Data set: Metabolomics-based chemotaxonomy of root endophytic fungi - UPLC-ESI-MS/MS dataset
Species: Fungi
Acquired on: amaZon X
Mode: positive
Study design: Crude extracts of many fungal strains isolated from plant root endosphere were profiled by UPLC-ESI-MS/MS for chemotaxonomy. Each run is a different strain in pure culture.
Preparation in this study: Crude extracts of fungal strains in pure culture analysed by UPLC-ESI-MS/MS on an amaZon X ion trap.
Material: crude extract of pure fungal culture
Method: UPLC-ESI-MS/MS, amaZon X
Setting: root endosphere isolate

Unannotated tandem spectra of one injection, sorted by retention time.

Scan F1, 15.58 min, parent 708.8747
#1 665.358[8]
#2 664.334[40]
#3 663.384[100]
#4 609.339[3]
#5 608.328[11]
#6 607.312[21]
#7 551.310[2]

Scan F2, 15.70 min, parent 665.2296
#1 663.409[40]
#2 609.308[14]
#3 608.278[48]
#4 607.302[100]
#5 552.274[27]
#6 551.267[82]
#7 495.272[12]
#8 412.282[11]
#9 411.279[69]
#10 385.339[13]

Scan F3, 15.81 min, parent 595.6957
#1 579.669[13]
#2 579.481[16]
#3 579.230[20]
#4 578.271[32]
#5 577.318[100]
#6 576.961[20]
#7 551.237[17]
#8 550.233[14]
#9 458.703[18]
#10 367.210[24]

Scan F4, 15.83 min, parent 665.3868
#1 663.325[89]
#2 647.375[7]
#3 609.316[12]
#4 608.293[66]
#5 607.305[100]
#6 553.305[5]
#7 552.244[21]
#8 551.250[72]
#9 495.244[11]
#10 411.252[14]

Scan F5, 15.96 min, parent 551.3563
#1 549.449[74]
#2 534.317[17]
#3 532.393[20]
#4 507.272[16]
#5 504.360[13]
#6 497.255[15]
#7 465.206[18]
#8 323.271[54]
#9 298.363[100]
#10 200.091[13]

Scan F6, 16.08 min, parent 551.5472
#1 549.393[100]
#2 548.349[35]
#3 547.411[25]
#4 533.366[18]
#5 510.327[19]
#6 509.317[33]
#7 481.772[25]
#8 323.232[23]
#9 298.337[74]
#10 283.165[21]

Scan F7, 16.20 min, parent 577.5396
#1 575.360[100]
#2 559.296[42]
#3 536.292[21]
#4 535.749[13]
#5 535.303[71]
#6 530.236[10]
#7 323.195[19]
#8 295.151[57]
#9 253.059[16]
#10 201.147[10]

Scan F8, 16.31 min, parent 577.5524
#1 575.342[100]
#2 560.264[7]
#3 559.207[8]
#4 558.417[4]
#5 536.390[7]
#6 535.362[14]
#7 515.464[5]
#8 426.267[4]
#9 322.163[4]
#10 295.165[10]

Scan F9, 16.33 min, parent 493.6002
#1 439.129[3]
#2 383.197[5]
#3 382.254[26]
#4 381.233[100]
#5 269.091[11]
#6 223.100[2]

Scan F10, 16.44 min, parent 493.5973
#1 477.277[5]
#2 476.338[4]
#3 472.206[7]
#4 449.332[6]
#5 439.169[18]
#6 382.267[17]
#7 381.229[100]
#8 269.065[17]
#9 265.255[8]
#10 239.233[5]

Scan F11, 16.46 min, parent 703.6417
#1 701.380[17]
#2 685.346[20]
#3 665.444[10]
#4 628.911[13]
#5 570.304[42]
#6 569.302[100]
#7 439.176[12]
#8 420.190[22]
#9 419.146[93]
#10 263.080[21]

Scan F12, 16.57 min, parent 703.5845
#1 701.459[48]
#2 685.146[56]
#3 684.446[41]
#4 607.553[27]
#5 578.059[28]
#6 577.263[56]
#7 570.359[32]
#8 569.304[100]
#9 503.155[64]
#10 459.126[29]

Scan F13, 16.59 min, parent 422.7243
#1 351.265[7]
#2 350.268[11]
#3 338.354[6]
#4 337.230[39]
#5 336.245[100]
#6 322.240[6]
#7 296.169[6]
#8 195.081[6]
#9 148.101[17]
#10 134.120[21]

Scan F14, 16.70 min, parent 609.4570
#1 609.463[100]
#2 607.420[68]
#3 592.499[10]
#4 592.290[9]
#5 370.085[6]
#6 367.260[23]
#7 355.988[15]
#8 355.018[46]
#9 341.140[6]
#10 269.014[6]

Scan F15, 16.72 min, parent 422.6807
#1 377.192[7]
#2 351.232[10]
#3 350.280[13]
#4 338.225[6]
#5 337.212[29]
#6 336.247[100]
#7 322.256[9]
#8 195.083[5]
#9 148.100[12]
#10 134.118[10]

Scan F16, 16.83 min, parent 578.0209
#1 576.360[100]
#2 559.411[11]
#3 559.195[20]
#4 533.641[8]
#5 513.459[9]
#6 486.459[8]
#7 394.209[12]
#8 301.051[10]
#9 298.102[10]
#10 297.203[16]

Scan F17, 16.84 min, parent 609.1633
#1 607.420[100]
#2 606.399[38]
#3 605.453[64]
#4 592.360[48]
#5 591.093[11]
#6 563.360[12]
#7 551.198[11]
#8 547.306[12]
#9 519.521[16]
#10 354.997[56]

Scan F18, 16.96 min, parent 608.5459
#1 606.449[100]
#2 603.474[9]
#3 603.309[17]
#4 551.296[9]
#5 547.334[11]
#6 519.420[6]
#7 495.196[6]
#8 355.012[71]
#9 284.979[8]
#10 268.908[9]

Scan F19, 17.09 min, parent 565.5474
#1 563.287[100]
#2 561.364[47]
#3 561.092[29]
#4 548.493[65]
#5 546.317[41]
#6 534.398[50]
#7 521.259[29]
#8 430.797[57]
#9 394.221[33]
#10 309.284[36]

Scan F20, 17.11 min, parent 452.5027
#1 436.236[38]
#2 435.341[100]
#3 433.909[24]
#4 316.196[30]
#5 284.718[28]
#6 257.229[25]
#7 239.117[92]
#8 178.219[25]
#9 159.116[25]
#10 149.134[31]

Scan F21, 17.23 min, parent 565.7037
#1 563.803[62]
#2 563.246[66]
#3 562.345[61]
#4 549.236[79]
#5 546.534[64]
#6 534.517[58]
#7 507.230[100]
#8 456.147[75]
#9 429.367[61]
#10 379.141[85]

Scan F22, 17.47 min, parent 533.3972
#1 531.414[12]
#2 531.263[100]
#3 529.239[14]
#4 516.254[14]
#5 515.230[60]
#6 514.570[12]
#7 513.392[13]
#8 511.729[24]
#9 487.681[15]
#10 349.053[12]

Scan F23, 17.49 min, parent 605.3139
#1 603.375[48]
#2 587.303[15]
#3 586.447[8]
#4 559.575[8]
#5 517.462[9]
#6 454.710[8]
#7 437.132[9]
#8 270.238[21]
#9 269.215[100]
#10 255.200[11]

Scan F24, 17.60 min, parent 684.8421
#1 667.557[12]
#2 666.636[48]
#3 640.336[5]
#4 430.987[16]
#5 430.015[41]
#6 429.032[100]
#7 361.043[5]
#8 356.010[8]
#9 355.054[18]
#10 268.948[6]

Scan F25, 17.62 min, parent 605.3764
#1 603.439[100]
#2 588.500[17]
#3 586.610[20]
#4 585.102[15]
#5 584.103[16]
#6 580.712[13]
#7 563.972[16]
#8 437.201[11]
#9 269.339[12]
#10 269.217[34]

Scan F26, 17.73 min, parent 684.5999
#1 668.543[6]
#2 667.594[42]
#3 666.620[100]
#4 648.592[9]
#5 431.031[12]
#6 430.052[28]
#7 429.026[76]
#8 358.904[4]
#9 356.051[6]
#10 355.039[19]

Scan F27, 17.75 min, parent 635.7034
#1 620.138[51]
#2 619.658[76]
#3 618.453[60]
#4 617.468[53]
#5 617.166[58]
#6 616.838[47]
#7 616.450[100]
#8 614.339[56]
#9 613.742[78]
#10 594.013[50]

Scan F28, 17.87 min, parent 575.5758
#1 560.166[76]
#2 557.412[50]
#3 554.459[61]
#4 552.451[100]
#5 551.639[61]
#6 534.482[54]
#7 534.247[59]
#8 529.479[53]
#9 434.290[54]
#10 262.116[64]

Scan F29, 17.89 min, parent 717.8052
#1 701.545[15]
#2 700.512[14]
#3 698.567[11]
#4 690.521[11]
#5 689.584[50]
#6 688.509[100]
#7 673.600[34]
#8 672.556[77]
#9 577.497[21]
#10 394.271[27]

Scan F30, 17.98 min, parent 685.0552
#1 668.571[32]
#2 667.555[43]
#3 666.609[100]
#4 650.595[4]
#5 648.556[9]
#6 640.242[3]
#7 431.020[5]
#8 430.045[9]
#9 429.040[22]
#10 355.024[6]

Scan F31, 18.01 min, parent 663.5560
#1 647.331[7]
#2 608.271[56]
#3 607.499[7]
#4 607.272[100]
#5 552.258[23]
#6 551.236[86]
#7 549.212[24]
#8 496.206[7]
#9 495.212[18]
#10 336.186[7]

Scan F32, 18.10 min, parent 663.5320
#1 647.304[10]
#2 608.310[32]
#3 607.296[100]
#4 553.264[6]
#5 552.300[20]
#6 551.247[61]
#7 550.233[6]
#8 549.229[10]
#9 495.180[12]
#10 336.190[5]

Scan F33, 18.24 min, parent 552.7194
#1 523.786[15]
#2 523.446[13]
#3 492.542[11]
#4 492.264[22]
#5 491.586[15]
#6 491.308[16]
#7 473.686[11]
#8 455.214[11]
#9 362.874[12]
#10 361.873[100]

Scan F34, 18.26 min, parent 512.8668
#1 494.717[73]
#2 494.426[73]
#3 493.156[100]
#4 492.660[100]
#5 492.259[79]
#6 491.803[91]
#7 486.003[77]
#8 485.148[71]
#9 455.226[79]
#10 454.142[82]

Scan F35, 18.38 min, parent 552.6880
#1 493.693[9]
#2 492.195[9]
#3 491.544[10]
#4 491.019[9]
#5 473.260[12]
#6 471.669[10]
#7 455.227[10]
#8 362.853[9]
#9 361.875[100]
#10 359.869[11]

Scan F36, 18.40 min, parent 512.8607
#1 493.538[66]
#2 492.685[70]
#3 492.127[64]
#4 490.976[73]
#5 487.177[100]
#6 486.308[77]
#7 485.671[78]
#8 485.434[66]
#9 485.034[63]
#10 455.174[98]

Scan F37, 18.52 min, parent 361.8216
#1 344.912[22]
#2 341.041[20]
#3 320.012[41]
#4 317.891[47]
#5 289.908[100]
#6 287.011[42]
#7 261.964[96]
#8 199.961[64]
#9 172.089[19]
#10 171.905[27]

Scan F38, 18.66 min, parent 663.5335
#1 648.393[8]
#2 647.300[15]
#3 645.503[5]
#4 608.271[28]
#5 607.294[100]
#6 553.290[5]
#7 552.271[28]
#8 551.246[70]
#9 496.200[7]
#10 495.239[16]

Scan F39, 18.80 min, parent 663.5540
#1 647.275[11]
#2 608.302[56]
#3 607.314[100]
#4 553.177[6]
#5 552.261[28]
#6 551.277[69]
#7 550.293[5]
#8 549.177[5]
#9 495.230[13]
#10 336.197[6]

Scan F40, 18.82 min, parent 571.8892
#1 552.688[29]
#2 533.774[20]
#3 532.898[16]
#4 532.111[13]
#5 531.898[14]
#6 531.599[12]
#7 531.101[20]
#8 513.685[38]
#9 512.666[100]
#10 496.604[28]

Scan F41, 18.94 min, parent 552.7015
#1 523.461[18]
#2 523.062[18]
#3 506.799[19]
#4 504.212[13]
#5 494.218[14]
#6 493.238[13]
#7 492.248[19]
#8 490.895[13]
#9 362.904[25]
#10 361.836[100]

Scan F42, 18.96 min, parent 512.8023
#1 498.481[77]
#2 495.092[83]
#3 494.035[76]
#4 492.885[77]
#5 491.554[71]
#6 487.718[63]
#7 486.345[100]
#8 485.773[69]
#9 485.141[67]
#10 455.113[76]

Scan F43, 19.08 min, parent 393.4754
#1 378.866[16]
#2 284.115[12]
#3 274.072[14]
#4 270.299[12]
#5 269.188[19]
#6 268.148[100]
#7 251.190[11]
#8 239.164[11]
#9 183.128[13]
#10 123.151[13]

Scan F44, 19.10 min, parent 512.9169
#1 504.231[79]
#2 496.079[84]
#3 495.436[100]
#4 495.079[94]
#5 492.034[69]
#6 487.009[72]
#7 485.982[76]
#8 474.007[82]
#9 472.866[79]
#10 400.494[93]

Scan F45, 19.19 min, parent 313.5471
#1 299.772[43]
#2 296.324[60]
#3 288.897[59]
#4 272.803[42]
#5 269.178[59]
#6 268.209[47]
#7 257.209[69]
#8 239.154[100]
#9 205.241[44]
#10 109.080[61]

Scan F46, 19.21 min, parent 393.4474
#1 377.142[23]
#2 351.844[21]
#3 279.253[23]
#4 269.119[48]
#5 268.136[100]
#6 267.156[25]
#7 263.167[23]
#8 260.153[20]
#9 251.085[30]
#10 212.177[22]

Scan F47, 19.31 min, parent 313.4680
#1 311.959[42]
#2 296.022[55]
#3 277.084[39]
#4 258.324[80]
#5 257.110[100]
#6 239.174[78]
#7 220.241[57]
#8 212.980[40]
#9 151.104[43]
#10 125.112[49]

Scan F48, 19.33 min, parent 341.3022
#1 330.240[36]
#2 294.803[41]
#3 285.161[100]
#4 265.249[54]
#5 257.209[30]
#6 243.084[53]
#7 224.116[66]
#8 208.061[63]
#9 150.177[24]
#10 123.147[23]

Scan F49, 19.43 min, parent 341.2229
#1 334.959[25]
#2 306.959[29]
#3 294.834[22]
#4 285.139[100]
#5 270.302[24]
#6 253.208[23]
#7 250.928[42]
#8 215.231[22]
#9 179.178[51]
#10 111.058[48]

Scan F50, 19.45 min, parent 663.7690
#1 609.369[12]
#2 608.337[57]
#3 607.802[8]
#4 607.262[100]
#5 600.212[7]
#6 553.156[6]
#7 552.260[28]
#8 551.202[54]
#9 496.084[6]
#10 495.144[11]
